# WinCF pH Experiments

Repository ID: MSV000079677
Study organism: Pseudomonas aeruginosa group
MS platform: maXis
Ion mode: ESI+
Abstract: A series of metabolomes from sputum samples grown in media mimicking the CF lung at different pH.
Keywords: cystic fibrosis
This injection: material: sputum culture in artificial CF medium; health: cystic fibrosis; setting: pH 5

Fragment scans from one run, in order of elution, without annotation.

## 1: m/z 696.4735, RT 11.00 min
[99.093,10.64]
[110.106,11.52]
[124.090,10.47]
[132.096,10.30]
[133.087,12.74]
[154.101,10.82]
[160.090,13.09]
[161.020,11.17]
[161.072,12.56]
[177.125,10.99]
[193.946,10.64]
[231.118,11.52]
[232.129,11.17]
[246.119,13.09]
[311.288,13.44]
[466.542,18.15]
[466.882,13.78]
[483.529,11.69]
[485.496,16.75]
[501.491,10.47]
[521.496,10.30]
[560.498,100.00]
[561.503,56.74]
[562.506,15.71]
[562.584,10.47]
[609.501,10.30]
[655.481,10.47]
[691.688,11.87]

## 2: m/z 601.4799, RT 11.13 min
[97.102,5.12]
[117.093,9.78]
[123.112,7.28]
[124.091,7.06]
[133.086,7.40]
[135.118,5.69]
[155.076,5.69]
[175.035,5.46]
[226.956,6.03]
[264.275,7.06]
[321.198,5.35]
[332.355,5.46]
[342.296,6.60]
[369.340,6.48]
[431.652,5.35]
[437.765,5.46]
[449.462,6.60]
[463.241,6.37]
[480.504,5.35]
[498.828,6.60]
[537.651,7.06]
[541.466,6.82]
[542.478,5.91]
[543.448,5.91]
[560.498,12.62]
[561.514,6.60]
[598.557,5.58]
[601.480,100.00]

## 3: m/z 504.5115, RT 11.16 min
[111.116,7.45]
[114.894,7.92]
[123.109,9.51]
[141.166,7.45]
[152.092,9.51]
[161.133,9.51]
[162.991,9.51]
[163.054,7.13]
[195.094,7.45]
[238.263,7.76]
[256.254,15.37]
[256.289,10.46]
[258.304,7.60]
[264.268,7.13]
[265.177,8.08]
[282.159,8.40]
[305.130,10.78]
[316.151,7.29]
[352.990,9.83]
[377.130,8.87]
[381.218,9.67]
[387.351,9.83]
[444.430,7.92]
[478.552,8.40]
[490.539,15.21]
[501.523,10.14]
[502.528,10.14]
[504.515,100.00]

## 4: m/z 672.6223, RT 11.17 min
[127.147,10.18]
[132.991,9.98]
[133.080,10.59]
[153.081,11.61]
[177.117,10.18]
[209.829,8.96]
[217.069,8.76]
[217.204,8.96]
[283.254,9.98]
[284.949,10.80]
[343.331,9.57]
[365.272,9.37]
[377.187,8.96]
[380.359,9.57]
[389.183,9.57]
[420.285,11.81]
[430.353,9.37]
[479.324,10.59]
[521.507,10.80]
[561.499,11.81]
[602.479,9.37]
[611.475,8.96]
[613.544,9.57]
[615.512,10.39]
[627.509,8.96]
[648.546,9.78]
[670.608,19.75]
[672.622,100.00]

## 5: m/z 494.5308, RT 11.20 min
[97.105,7.81]
[162.134,8.05]
[162.991,6.59]
[226.255,10.12]
[231.854,6.95]
[242.276,6.95]
[244.262,6.71]
[245.269,7.07]
[254.274,7.07]
[254.320,7.32]
[256.267,11.22]
[268.300,12.81]
[282.312,12.32]
[291.232,6.34]
[297.336,6.71]
[310.304,6.59]
[324.328,8.78]
[349.232,8.17]
[352.404,6.59]
[429.752,7.20]
[448.276,6.59]
[450.503,6.46]
[478.373,8.54]
[479.534,10.24]
[485.805,8.05]
[490.654,6.71]
[492.551,46.58]
[494.535,100.00]

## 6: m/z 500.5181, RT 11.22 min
[75.084,13.40]
[95.085,11.14]
[111.113,11.14]
[121.097,14.09]
[147.113,12.95]
[171.093,13.64]
[201.089,13.18]
[216.102,10.91]
[241.273,10.91]
[242.244,11.59]
[244.257,14.32]
[254.273,12.27]
[255.288,10.68]
[264.272,9.77]
[272.301,12.27]
[276.938,9.77]
[293.163,10.23]
[294.949,10.46]
[317.244,11.82]
[350.269,11.14]
[353.188,13.64]
[447.508,9.77]
[454.384,10.23]
[458.405,10.68]
[497.558,21.59]
[498.103,10.23]
[498.511,10.68]
[500.519,100.00]

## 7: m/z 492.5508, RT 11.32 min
[98.097,50.00]
[109.103,40.01]
[121.097,41.44]
[123.112,43.57]
[131.059,36.41]
[143.064,45.70]
[149.019,40.71]
[151.142,40.01]
[155.120,79.28]
[165.045,42.14]
[170.195,43.57]
[213.105,35.71]
[219.063,42.84]
[228.230,43.57]
[240.268,36.41]
[242.290,40.71]
[243.306,45.00]
[254.247,74.28]
[254.280,42.14]
[287.156,41.44]
[357.244,38.57]
[376.162,49.27]
[429.390,40.71]
[455.159,44.27]
[477.339,36.41]
[490.457,60.02]
[490.545,37.14]
[492.546,100.00]

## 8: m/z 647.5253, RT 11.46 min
[123.043,4.29]
[123.094,4.36]
[124.087,8.73]
[125.080,6.40]
[138.127,5.09]
[183.150,5.16]
[215.118,4.36]
[239.243,4.58]
[247.242,6.47]
[252.264,9.23]
[258.269,4.80]
[264.268,100.00]
[265.269,17.31]
[282.278,23.78]
[282.322,14.40]
[283.255,6.33]
[283.282,5.24]
[368.384,13.16]
[527.484,4.87]
[573.963,4.65]
[585.481,7.06]
[585.528,5.09]
[587.515,12.07]
[597.336,4.65]
[602.625,4.95]
[644.464,5.67]
[645.500,10.03]
[647.526,7.86]

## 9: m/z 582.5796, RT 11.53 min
[148.088,10.92]
[163.140,10.57]
[173.075,12.83]
[205.128,10.74]
[252.267,30.49]
[254.288,16.81]
[255.288,12.65]
[258.144,11.09]
[264.271,44.90]
[267.268,11.61]
[275.154,15.25]
[282.283,15.94]
[283.320,10.92]
[286.301,13.00]
[294.164,12.13]
[294.314,12.30]
[298.311,100.00]
[299.313,33.79]
[311.294,70.56]
[312.296,18.71]
[372.346,15.25]
[383.180,11.96]
[492.556,10.74]
[520.584,11.61]
[522.544,11.44]
[544.520,13.34]
[580.571,14.38]
[582.581,92.38]

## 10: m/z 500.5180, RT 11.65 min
[100.094,14.00]
[111.119,14.89]
[121.076,18.74]
[131.082,11.06]
[133.076,11.74]
[160.101,14.00]
[186.892,12.19]
[230.136,12.41]
[238.110,13.10]
[243.288,15.12]
[248.233,14.67]
[254.288,13.55]
[256.287,11.74]
[269.311,14.00]
[287.143,11.06]
[297.332,11.51]
[307.176,12.19]
[325.204,14.67]
[347.300,12.19]
[403.219,10.83]
[441.253,14.00]
[453.292,13.10]
[457.381,11.74]
[462.031,11.29]
[480.538,20.09]
[497.580,24.83]
[498.571,26.64]
[500.520,100.00]

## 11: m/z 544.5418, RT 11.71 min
[149.061,18.33]
[151.086,13.33]
[152.109,11.90]
[167.068,22.62]
[185.079,15.48]
[195.202,13.33]
[197.070,11.66]
[209.229,13.81]
[219.180,11.90]
[265.164,16.91]
[267.112,12.62]
[270.963,15.71]
[282.276,14.28]
[299.300,14.05]
[308.186,11.19]
[363.039,11.66]
[419.358,12.14]
[454.421,11.43]
[457.468,12.62]
[486.437,11.90]
[487.455,23.80]
[503.462,15.23]
[541.558,42.63]
[542.087,13.57]
[542.355,11.19]
[542.454,20.00]
[542.560,100.00]
[544.538,64.50]

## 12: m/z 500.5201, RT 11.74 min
[95.083,12.89]
[123.114,12.68]
[125.134,9.30]
[165.013,8.03]
[178.165,10.99]
[198.097,11.84]
[241.274,12.48]
[261.064,8.03]
[268.298,7.82]
[273.299,10.78]
[285.261,14.16]
[297.338,13.75]
[329.167,7.82]
[333.356,6.98]
[362.326,10.99]
[395.450,10.15]
[427.081,7.40]
[457.378,9.94]
[480.535,8.67]
[484.473,8.67]
[496.801,9.09]
[497.502,10.15]
[497.577,98.54]
[497.666,11.84]
[498.429,10.15]
[498.491,6.98]
[498.585,20.51]
[500.517,100.00]
